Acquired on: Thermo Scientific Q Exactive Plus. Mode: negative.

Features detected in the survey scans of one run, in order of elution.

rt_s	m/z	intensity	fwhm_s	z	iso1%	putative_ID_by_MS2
51	319.1145	1.6e6	2	-	-
51	229.0828	1.6e6	3	-	-
51	471.1356	1.5e6	2	-	-
51	267.0723	1.4e6	6	-	-
51	228.0990	1.3e6	3	-	-
51	297.0826	1.3e6	3	-	-
51	292.1037	1.3e6	3	-	-
51	202.0721	1.1e6	4	-	-
51	235.0459	1.1e6	3	-	-
51	134.0472	1.1e6	3	-	-
51	855.3117	1.1e6	3	1	48
51	204.0513	1.1e6	4	-	-
51	85.0294	1.0e6	4	-	-
51	275.0885	9.8e5	3	-	-
51	201.0880	9.3e5	5	-	-
51	325.1140	9.2e5	3	-	-
51	147.0298	1.0e8	3	-	-
51	129.0193	1.6e7	3	-	-
51	290.0881	8.1e6	3	-	-	C11H16NO8-
51	188.0564	8.1e6	3	1	6	N-acetyl-dl-glutamic acid, C7H11NO5 [M-H]-
51	89.0243	8.0e6	5	-	-
51	145.0142	6.8e6	4	-	-
51	159.0662	5.1e6	8	-	-
51	161.0455	3.4e6	12	-	-
51	101.0243	3.3e6	5	-	-
51	103.0036	2.6e6	3	-	-
51	243.0621	2.4e6	3	-	-
51	245.1142	1.5e6	3	-	-
51	116.0716	1.4e6	8	-	-
51	160.0615	1.2e6	8	-	-
51	231.0986	1.2e6	3	-	-
51	262.1295	1.0e6	2	-	-
51	186.0408	9.7e5	3	-	-
51	174.0771	9.1e5	3	-	-
52	87.0087	4.8e6	3	1	3
52	182.0459	4.0e6	4	1	8
53	269.0878	3.3e6	4	1	10	C9H17O9-
53	310.1143	1.4e6	5	-	-	C11H20NO9-
54	133.0505	8.6e7	3	1	5
54	175.0248	5.2e6	5	1	6	Tricarballylic acid, C6H8O6 [M-H]-
54	343.1244	2.5e6	5	1	12
54	413.1300	1.5e6	5	1	18	C15H25O13-
54	295.1033	1.3e6	5	-	-
54	387.1508	1.2e6	5	1	13
54	217.0120	1.1e6	4	-	-
54	313.1140	9.4e5	5	-	-
54	354.1405	9.4e5	4	-	-
54	175.0612	9.8e5	9	-	-
55	89.0244	8.4e7	5	1	3
55	130.0873	2.2e6	5	-	-
56	117.0192	4.1e7	6	1	4
59	89.0244	1.6e7	5	-	-
60	147.0662	9.4e5	9	1	7
61	164.0717	1.8e6	6	1	9
74	133.0142	6.9e6	5	1	4
75	88.9881	1.3e6	5	-	-
75	88.9880	2.1e6	4	-	-
76	147.0298	1.5e8	3	1	5
76	151.0260	5.5e7	2	1	5
76	129.0193	2.3e7	3	1	4
76	135.0311	1.3e7	3	1	4
76	111.0199	9.5e6	3	1	5
76	290.0880	7.0e6	3	1	11	C11H16NO8-
76	128.0352	4.4e6	3	1	4
76	191.0197	3.8e6	3	-	-	Citric acid, C6H8O7 [M-H]-
76	148.0437	3.8e6	4	1	5
76	145.0142	3.5e6	3	1	5
76	369.1034	3.4e6	3	1	14
76	285.0839	3.3e6	2	-	-
76	155.0097	2.9e6	3	1	5	C5H3N2O4-
76	101.0243	2.9e6	3	1	5
76	413.1299	2.7e6	3	1	13
76	161.0454	2.6e6	3	1	9
76	167.0209	2.3e6	3	-	-
76	103.0400	2.3e6	3	-	-
76	177.0404	2.2e6	3	1	7
76	333.0937	2.0e6	2	1	11	C12H17N2O9-
76	174.0407	2.0e6	3	-	-
76	122.0246	1.9e6	3	-	-
76	160.0614	1.8e6	3	-	-
76	243.0621	1.4e6	4	1	15
76	173.0567	1.3e6	3	-	-
76	350.1090	1.3e6	3	-	-
76	85.0294	1.2e6	3	-	-
76	155.0461	1.1e6	3	-	-
76	186.0407	1.1e6	2	-	-
76	457.1559	1.1e6	2	-	-
76	234.0618	1.1e6	3	-	-
76	353.0724	1.0e6	3	-	-
76	229.0828	1.0e6	3	-	-
76	415.1456	9.9e5	3	-	-
76	175.0723	9.3e5	3	-	-
77	89.0243	6.5e7	4	1	8
77	134.0539	5.3e6	2	1	15
77	215.1037	1.1e6	4	1	11
77	243.0985	1.0e6	5	-	-	C10H15N2O5-
77	377.1199	9.9e5	3	-	-
80	188.0564	1.4e7	4	1	8	N-acetyl-dl-glutamic acid, C7H11NO5 [M-H]-
81	159.0663	2.3e7	4	1	8	C7H11O4-
81	180.0666	1.9e7	4	1	10
82	117.0193	8.5e6	4	-	-
83	174.0772	1.4e6	5	1	8
85	147.0299	5.0e6	3	-	-	C5H7O5-
86	115.0037	1.3e6	4	1	4
87	175.0248	6.3e6	5	1	6
87	157.0142	1.2e6	4	1	7
88	147.0299	1.2e7	4	1	5
88	117.0193	6.6e7	6	1	5
88	99.0087	1.2e6	6	1	5
89	273.0729	9.4e5	6	1	9
90	222.0408	1.5e6	6	1	11
90	173.0931	1.1e6	5	1	8	C7H13N2O3-
91	196.0251	1.0e6	5	1	9	C8H6NO5-
92	103.0400	1.0e6	6	1	4
93	89.0245	2.2e6	3	-	-
93	231.0987	1.6e6	5	1	10
94	161.0456	2.0e6	4	-	-	C6H9O5-
94	245.1143	1.9e6	5	1	10	C10H17N2O5-
97	130.0873	9.0e6	5	1	6
97	133.0506	3.3e6	5	1	5
97	147.0663	1.6e6	19	-	-	C6H11O4-
97	161.0456	5.0e6	4	1	7	C6H9O5-
99	125.0356	2.5e6	8	1	5
100	89.0244	1.9e6	10	-	-
103	180.0528	2.0e6	7	1	7
103	251.0786	1.4e6	7	1	10
105	182.0460	2.3e6	8	1	8
110	159.0664	1.8e6	8	-	-
112	89.0244	1.7e6	7	-	-
115	159.0663	4.5e6	7	1	8
115	103.0401	1.0e6	6	1	4
118	147.0663	3.2e6	5	-	-
121	89.0245	1.4e6	12	-	-
123	147.0664	5.2e6	5	-	-	C6H11O4-
127	147.0663	1.2e7	5	1	7	C6H11O4-
131	89.0245	1.4e6	5	-	-
133	131.0350	2.3e6	8	1	6
143	164.0718	1.8e6	3	-	-
143	165.0418	1.5e6	8	-	-
144	165.0419	1.7e6	2	1	6
145	164.0719	3.2e6	2	-	-
148	164.0718	4.5e6	2	-	-
148	115.0401	3.5e6	8	1	5
153	164.0718	7.5e6	6	1	10	C9H10NO2-
157	287.0886	1.0e6	10	1	13	C11H15N2O7-
158	304.0788	1.1e6	9	1	11
160	89.0244	1.3e6	8	-	-
162	164.0718	1.7e7	9	1	10
169	89.0245	1.2e6	7	-	-
176	89.0245	1.2e6	5	-	-
179	89.0245	1.2e6	5	-	-
183	158.0824	2.2e6	11	1	7
185	131.0351	4.5e6	8	1	5
185	89.0246	1.1e6	2	-	-
193	187.1091	1.1e6	8	1	9
196	89.0246	1.1e6	1	-	-
200	89.0245	1.2e6	18	-	-
205	218.1037	5.0e6	9	1	10	pantothenic acid, C9H17NO5 [M-H]-
230	245.1147	1.0e6	5	1	11
231	89.0246	1.2e6	4	-	-
235	149.0280	1.0e6	6	-	-
236	277.1198	1.4e6	7	1	15
236	89.0245	1.1e6	4	-	-
242	149.0279	2.5e6	7	-	-	C5H9O3S-
245	149.0279	2.7e6	3	-	-	C5H9O3S-
247	117.0558	2.8e7	3	1	5
249	89.0245	1.2e6	9	-	-
249	117.0558	3.5e7	3	1	6
249	149.0279	4.0e6	4	-	-
251	149.0278	7.3e6	2	-	-
253	149.0279	1.1e7	3	1	5
257	230.9972	1.5e6	4	1	8
257	89.0246	1.0e6	4	-	-
263	161.0822	1.2e6	2	-	-
271	203.0829	1.6e7	4	1	12
271	407.1728	1.3e6	3	1	24	C22H23N4O4-
273	251.1139	2.7e6	3	1	10
274	89.0245	1.1e6	11	-	-
274	181.0509	1.9e7	4	1	10
275	227.1405	2.8e6	10	1	12
281	89.0246	1.0e6	6	-	-
282	89.0246	1.1e6	3	-	-
285	190.0547	2.3e6	4	1	7	N-acetyl-dl-methionine, C7H13NO3S [M-H]-
293	89.0245	9.7e5	4	-	-
294	89.0245	1.0e6	8	-	-
296	109.0295	1.2e6	6	1	6
299	129.0558	1.4e7	6	1	7
299	194.0461	1.1e6	3	1	9
304	175.0614	2.9e6	4	1	7
308	295.1402	2.8e6	3	1	13
316	161.0821	1.6e6	4	1	7
319	129.0558	5.1e6	6	1	6
321	206.0460	1.2e7	3	1	11
321	269.0418	1.9e6	4	1	11
321	89.0245	1.0e6	12	-	-
326	181.0509	1.2e6	3	1	9
328	165.0195	9.5e5	2	-	-
329	129.0558	1.7e7	6	1	6
330	151.0402	2.4e6	4	1	9
330	89.0245	1.0e6	8	-	-
